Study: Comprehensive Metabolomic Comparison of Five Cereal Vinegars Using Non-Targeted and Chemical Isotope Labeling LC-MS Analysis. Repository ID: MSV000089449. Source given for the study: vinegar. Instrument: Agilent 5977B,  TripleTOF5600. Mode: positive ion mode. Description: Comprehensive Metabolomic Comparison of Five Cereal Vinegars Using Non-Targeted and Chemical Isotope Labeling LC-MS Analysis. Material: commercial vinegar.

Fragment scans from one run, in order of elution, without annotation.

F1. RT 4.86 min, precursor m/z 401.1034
msms = [(143.069,10),(144.081,100),(154.080,4),(185.011,17),(217.095,46)]

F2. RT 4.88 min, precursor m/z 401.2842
msms = [(126.094,3),(127.057,3),(143.075,14),(144.082,100),(183.149,4),(185.011,10),(217.097,49),(258.033,3),(288.212,7),(401.288,18)]

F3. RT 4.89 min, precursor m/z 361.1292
msms = [(56.970,10),(82.981,14),(86.100,7),(112.993,8),(131.001,99),(138.983,18),(177.007,100),(181.083,14),(184.986,10),(199.080,5),(269.006,12)]

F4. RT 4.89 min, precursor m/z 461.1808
msms = [(131.002,4),(138.970,9),(185.012,66),(231.016,15),(239.035,4),(277.057,100)]

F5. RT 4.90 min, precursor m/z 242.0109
msms = [(55.938,17),(56.944,63),(70.959,17),(72.935,41),(85.028,17),(97.971,40),(100.969,100),(101.936,27),(128.995,31),(141.951,5),(156.075,17),(156.964,11),(156.991,6),(198.016,45),(214.030,60)]

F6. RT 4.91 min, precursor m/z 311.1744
msms = [(69.075,3),(82.982,11),(84.961,17),(207.029,9),(221.094,23),(224.091,19),(311.177,100)]

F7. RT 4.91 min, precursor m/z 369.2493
msms = [(56.969,4),(85.001,5),(86.098,16),(96.999,5),(110.978,6),(112.115,10),(114.090,5),(131.003,4),(138.974,20),(140.106,16),(156.981,5),(157.135,12),(185.012,51),(185.128,100),(223.078,4),(224.980,12),(256.035,10),(269.005,7),(277.056,32)]

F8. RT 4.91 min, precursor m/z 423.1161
msms = [(86.099,4),(110.974,4),(130.998,4),(138.968,10),(156.890,4),(156.982,4),(185.013,65),(203.016,4),(213.108,5),(231.012,14),(277.060,100),(300.964,4),(331.069,16)]

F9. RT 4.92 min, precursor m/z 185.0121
msms = [(55.055,4),(56.052,9),(57.059,5),(57.073,5),(69.072,34),(70.032,3),(70.067,8),(72.046,16),(84.049,4),(84.999,5),(85.042,11),(86.098,100),(97.067,3),(112.112,23),(113.035,10),(114.093,15),(128.055,5),(140.106,15),(157.133,8)]

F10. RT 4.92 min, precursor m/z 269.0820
msms = [(56.967,9),(82.979,7),(84.961,31),(96.999,8),(105.071,4),(131.001,100),(133.067,14),(150.983,5),(177.008,26)]

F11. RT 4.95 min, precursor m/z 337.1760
msms = [(70.066,3),(84.078,10),(126.088,69),(191.032,15),(273.167,12),(319.165,100)]

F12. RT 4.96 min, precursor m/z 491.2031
msms = [(136.081,4),(270.123,13),(407.165,100),(437.196,24),(455.172,73),(473.208,33)]

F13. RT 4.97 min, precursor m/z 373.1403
msms = [(72.082,14),(73.047,38),(74.047,7),(75.047,9),(181.094,26),(199.155,8),(211.074,4),(211.088,9),(222.930,9),(228.975,3),(248.986,3),(250.967,25),(252.961,70),(267.000,51),(267.991,7),(268.997,100),(281.057,3),(283.031,7),(283.053,19),(337.124,15),(355.139,4),(357.052,23),(357.072,38),(373.140,95)]

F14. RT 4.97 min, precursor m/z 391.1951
msms = [(57.073,4),(121.025,6),(149.023,100),(167.029,3)]

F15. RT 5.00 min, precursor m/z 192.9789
msms = [(55.936,52),(56.943,19),(56.967,10),(72.939,100),(73.936,5),(98.976,6),(100.929,38),(100.968,26),(101.937,6),(128.961,29),(164.980,33)]

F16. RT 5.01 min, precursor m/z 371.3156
msms = [(71.086,4),(73.050,29),(129.055,4),(133.017,3),(147.061,3),(149.044,8),(178.964,5),(190.997,7),(207.032,4),(215.143,6),(222.940,8),(248.992,14),(250.970,42),(265.019,14),(265.034,12),(267.001,100),(268.982,9),(281.052,29),(285.024,4),(355.070,36)]

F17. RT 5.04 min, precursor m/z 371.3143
msms = [(73.049,30),(101.063,5),(111.051,4),(129.055,8),(133.012,5),(147.062,6),(178.966,6),(191.003,6),(192.973,3),(206.992,5),(215.142,3),(222.935,16),(248.989,23),(250.963,37),(265.013,5),(265.025,9),(266.150,10),(266.999,100),(268.978,8),(281.048,24),(355.066,41)]

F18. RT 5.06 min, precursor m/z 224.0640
msms = [(73.053,7),(75.025,7),(96.936,8),(118.924,4),(118.999,8),(119.999,4),(134.013,6),(137.010,10),(137.966,9),(146.056,3),(159.972,5),(160.955,6),(163.970,7),(165.980,11),(176.972,4),(181.099,4),(190.022,6),(190.999,19),(192.000,85),(207.028,18),(208.030,100)]

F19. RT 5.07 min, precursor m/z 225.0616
msms = [(73.049,13),(77.024,11),(83.977,6),(133.011,4),(135.017,22),(147.903,26),(162.945,8),(162.958,4),(164.965,8),(166.979,28),(169.081,12),(178.980,4),(191.001,43),(192.993,87),(193.002,36),(209.018,22),(209.032,100)]

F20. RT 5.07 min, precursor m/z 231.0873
msms = [(68.055,11),(70.068,24),(84.045,14),(86.095,11),(125.071,47),(126.069,6),(127.074,6),(143.954,3),(153.098,15),(164.989,9),(181.095,100),(182.092,6),(183.099,28),(186.089,4)]

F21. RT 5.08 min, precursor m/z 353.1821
msms = [(56.966,9),(84.045,43),(86.098,64),(129.069,4),(141.060,18),(149.022,59),(197.129,100),(225.125,17),(227.045,26),(227.057,23),(227.072,17),(260.959,25)]

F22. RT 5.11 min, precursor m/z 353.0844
msms = [(70.072,2),(84.042,6),(86.098,8),(129.081,5),(131.009,2),(149.020,43),(197.130,39),(225.120,2),(227.051,21),(353.084,100)]

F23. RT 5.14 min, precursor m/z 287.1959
msms = [(55.055,8),(70.069,20),(71.072,4),(94.065,7),(95.080,7),(110.094,20),(116.077,5),(128.106,100),(144.121,9),(151.074,6),(153.994,3),(197.096,7)]

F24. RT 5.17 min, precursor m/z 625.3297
msms = [(70.065,4),(140.078,4),(175.111,1),(175.118,5),(212.136,1),(255.135,6),(255.152,8),(272.174,23),(333.112,2),(625.335,100)]

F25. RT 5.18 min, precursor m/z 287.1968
msms = [(55.058,8),(56.968,8),(70.068,4),(110.100,14),(116.076,9),(128.106,100),(128.131,12),(151.074,13),(197.034,26)]

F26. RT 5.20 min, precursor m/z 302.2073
msms = [(69.072,10),(86.096,92),(151.079,5),(152.059,3),(156.141,7),(157.136,100),(185.129,23),(231.167,10)]

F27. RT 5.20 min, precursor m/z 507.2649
msms = [(126.055,36),(223.074,48),(247.107,25),(423.213,100)]

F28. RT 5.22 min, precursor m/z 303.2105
msms = [(115.053,4),(140.051,3),(154.065,5),(167.059,7),(167.074,6),(182.083,5),(193.079,5),(194.077,5),(195.089,100),(206.082,13),(207.090,12),(225.100,12),(267.111,9),(285.120,43)]

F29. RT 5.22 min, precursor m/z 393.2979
msms = [(70.070,5),(147.090,14),(149.019,9),(150.025,7),(158.095,17),(301.064,5),(301.100,31),(301.132,26),(393.300,100)]

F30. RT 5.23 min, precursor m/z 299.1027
msms = [(70.068,2),(73.048,2),(115.056,3),(138.048,1),(140.052,5),(154.065,3),(167.060,7),(169.081,4),(181.077,15),(182.086,12),(183.087,2),(193.001,4),(193.066,2),(195.094,12),(197.066,1),(198.075,3),(205.075,2),(209.074,5),(211.087,12),(221.070,4),(227.090,5),(239.091,3),(248.999,2),(250.979,1),(250.992,3),(267.012,8),(283.052,9),(299.101,100)]
